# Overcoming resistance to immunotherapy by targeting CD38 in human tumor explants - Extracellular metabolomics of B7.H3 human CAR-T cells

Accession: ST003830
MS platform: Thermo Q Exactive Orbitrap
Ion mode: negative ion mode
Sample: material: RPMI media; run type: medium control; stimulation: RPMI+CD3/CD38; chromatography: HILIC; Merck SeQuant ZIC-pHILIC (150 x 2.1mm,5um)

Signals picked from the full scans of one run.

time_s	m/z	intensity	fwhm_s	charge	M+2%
699	300.949	9.5e5	11	1	-
699	235.045	6.9e5	27	1	-
699	222.972	5.4e5	9	-	-
699	246.991	3.9e5	13	-	-
699	291.035	2.9e5	21	-	-
699	177.986	2.7e5	9	-	-
699	299.953	2.4e5	9	-	-
699	426.069	2.3e5	15	-	-
699	242.030	2.3e5	12	-	-
700	129.019	2.1e6	15	-	-
700	302.146	4.5e5	12	-	-
700	201.040	4.0e5	27	-	-
700	252.982	2.6e5	11	-	-
701	139.040	9.2e5	11	1	-
701	451.072	3.3e5	13	-	-
701	157.014	3.2e5	19	-	-
701	230.996	2.7e5	14	-	-
704	246.025	3.3e5	9	-	-
705	265.056	4.9e5	12	-	-
705	190.035	3.7e5	9	-	-
705	309.046	2.9e5	20	-	-
706	208.934	1.5e6	18	-	-
706	146.046	1.2e6	9	-	-
706	154.947	8.9e5	45	-	-
706	210.931	6.2e5	20	-	-
706	286.911	4.0e5	20	-	-
706	259.012	2.4e5	12	-	-
707	317.062	2.2e5	11	-	-
708	252.924	2.2e5	31	-	-
709	232.924	6.9e5	31	-	-
709	233.030	5.2e5	18	-	-
709	305.051	3.9e5	35	-	-
709	362.084	2.3e5	17	-	-
711	173.957	2.8e5	46	-	-
712	390.981	1.5e6	12	1	5
712	312.007	1.4e6	11	-	-
712	187.024	7.0e5	18	-	-
712	236.023	3.5e5	10	1	-
712	389.985	3.5e5	12	-	-
712	263.040	3.4e5	38	-	-
714	204.015	2.6e5	11	-	-
715	130.087	1.3e6	13	-	-
717	340.930	4.7e5	12	1	-
718	262.953	6.4e5	12	-	-
718	308.072	4.9e5	12	2	-
718	145.098	4.6e5	33	-	-
719	617.153	1.6e6	11	1	11
719	95.980	8.6e5	21	-	-
719	305.062	8.2e5	11	1	-
719	348.916	5.2e5	13	1	-
720	366.927	1.7e6	12	1	13
720	198.954	7.7e5	51	-	-
720	131.035	6.8e5	149	-	-
721	200.965	2.1e6	10	1	-
721	209.976	1.9e6	12	-	-
721	110.970	1.2e6	6	-	-
721	290.946	1.1e6	10	-	-
721	132.995	8.1e5	10	-	-
721	128.968	7.7e5	10	1	16
721	148.954	6.7e5	7	-	-
721	138.987	5.6e5	12	-	-
721	365.930	4.2e5	12	-	-
721	312.942	3.9e5	6	-	-
721	298.916	3.6e5	10	-	-
721	211.971	3.6e5	12	-	-
721	271.938	3.3e5	14	1	-
721	192.961	2.9e5	11	-	-
721	228.921	2.7e5	11	-	-
721	202.941	2.6e5	7	-	-
723	289.948	1.2e6	11	1	-
723	269.942	7.4e5	14	-	-
723	88.991	3.4e5	6	-	-
723	186.965	3.4e5	11	-	-
723	392.923	2.5e5	10	1	-
724	314.945	3.3e5	11	1	-
725	208.937	5.3e5	5	-	-
726	218.944	2.5e5	7	-	-
727	293.051	1.4e6	14	1	-
727	217.035	1.3e6	17	1	-
727	456.807	5.2e5	17	-	-
727	294.179	4.5e5	174	-	-
727	272.918	3.5e5	5	-	-
727	194.940	3.3e5	7	-	-
727	330.892	3.0e5	8	-	-
728	252.914	2.4e6	11	-	-
728	336.858	1.5e6	17	-	-
728	253.914	2.8e5	6	-	-
728	254.911	2.6e5	7	-	-
730	351.037	1.5e6	11	1	-
730	391.018	1.1e6	11	1	-
730	236.105	3.4e5	98	-	-
730	352.832	3.2e5	15	-	-
730	302.966	2.8e5	8	-	-
730	96.934	2.5e5	11	-	-
731	97.959	1.2e6	11	-	-
731	195.926	1.2e6	11	-	-
731	268.997	9.6e5	12	1	-
731	218.905	8.8e5	13	-	-
731	314.876	6.6e5	11	-	-
731	204.998	5.7e5	11	-	-
731	136.940	5.5e5	14	-	-
731	350.041	5.0e5	7	-	-
731	134.916	4.7e5	14	-	-
731	176.933	3.5e5	11	-	-
731	175.937	3.3e5	12	-	-
731	280.890	2.8e5	11	-	-
731	275.040	2.5e5	12	-	-
731	333.027	2.3e5	11	-	-
732	236.883	6.2e5	11	-	-
732	272.040	4.3e5	12	-	-
733	176.917	1.3e6	11	-	-
733	87.008	1.2e6	5	-	-
733	292.894	5.6e5	12	-	-
733	254.894	4.7e5	11	-	-
734	138.970	2.0e6	11	-	-
734	288.986	1.8e6	12	1	-
734	314.863	1.7e6	11	1	22
734	232.883	7.3e5	14	-	-
734	310.956	5.6e5	7	-	-
734	96.956	4.2e5	11	-	-
734	194.934	4.0e5	9	-	-
734	206.945	2.5e5	8	-	-
736	293.996	2.0e6	12	-	-
736	217.016	7.6e5	11	-	-
736	434.813	7.0e5	13	1	31
736	391.032	4.9e5	9	-	-
736	296.972	4.8e5	9	-	-
736	272.077	3.9e5	13	-	-
736	126.988	3.4e5	14	-	-
736	408.923	3.0e5	9	-	-
736	434.825	2.4e5	15	-	-
736	96.965	2.3e5	12	-	-
737	212.989	1.1e6	12	1	14
737	230.999	9.5e5	13	1	17
738	130.087	1.4e6	21	-	-
738	237.124	1.3e6	170	1	-
738	87.008	1.2e6	7	1	-
738	221.154	2.4e5	75	-	-
739	293.175	2.2e6	190	-	-
739	362.041	1.5e6	12	-	-
739	191.011	8.2e5	13	-	-
739	131.082	7.6e5	5	-	-
740	381.048	2.5e6	24	1	-
740	372.970	2.2e6	9	1	7
740	380.052	6.8e5	22	-	-
740	371.974	5.8e5	8	-	-
740	218.944	4.7e5	8	-	-
740	98.967	3.9e5	99	-	-
740	450.947	2.4e5	7	-	-
741	177.004	3.8e5	18	-	-
743	270.925	2.5e5	9	-	-
744	87.009	1.0e6	79	-	-
744	175.024	6.1e5	12	-	-
744	205.035	4.5e5	9	-	-
744	170.993	2.9e5	14	-	-
745	207.014	5.2e5	12	-	-
745	310.988	3.5e5	11	-	-
745	387.057	2.8e5	13	-	-
746	137.024	4.6e5	18	-	-
748	163.025	1.9e6	18	1	-
748	130.087	1.2e6	6	1	72
748	95.980	8.5e5	14	-	-
748	259.045	5.5e5	15	1	-
748	277.056	4.3e5	14	1	-
750	321.046	1.6e6	13	1	2
750	365.036	3.5e5	13	1	-
750	335.062	3.2e5	47	-	-
750	313.137	2.3e5	13	-	-
753	261.025	7.0e5	14	-	-
753	285.154	5.8e5	14	1	-
753	305.047	4.9e5	17	-	-
753	103.003	3.6e5	19	-	-
757	317.062	9.6e5	13	1	-
758	96.977	6.3e5	79	-	-
760	210.931	5.7e5	58	-	-
763	311.001	2.6e5	11	1	-
764	208.934	1.4e6	59	-	-
764	333.046	5.5e5	25	1	-
764	286.911	4.8e5	32	-	-
767	319.030	1.1e6	14	1	-
771	159.114	5.3e5	17	1	-
771	336.898	3.9e5	50	1	-
772	313.004	2.9e5	64	-	-
772	281.052	2.4e5	12	-	-
773	174.947	3.4e5	49	-	-
775	379.032	4.4e5	17	1	-
777	147.030	1.6e6	15	1	-
777	427.053	1.2e6	17	1	4
778	397.043	4.2e5	30	1	-
778	426.057	3.1e5	13	-	-
779	169.014	2.2e5	21	-	-
780	261.025	9.8e5	20	-	-
782	238.967	2.3e5	19	-	-
784	276.931	3.0e5	92	-	-
785	130.087	1.2e6	24	-	-
788	409.043	4.5e5	23	1	-
789	477.069	2.6e5	13	1	-
790	96.969	1.6e6	129	-	-
790	381.031	6.9e5	12	1	5
791	162.960	2.5e5	60	-	-
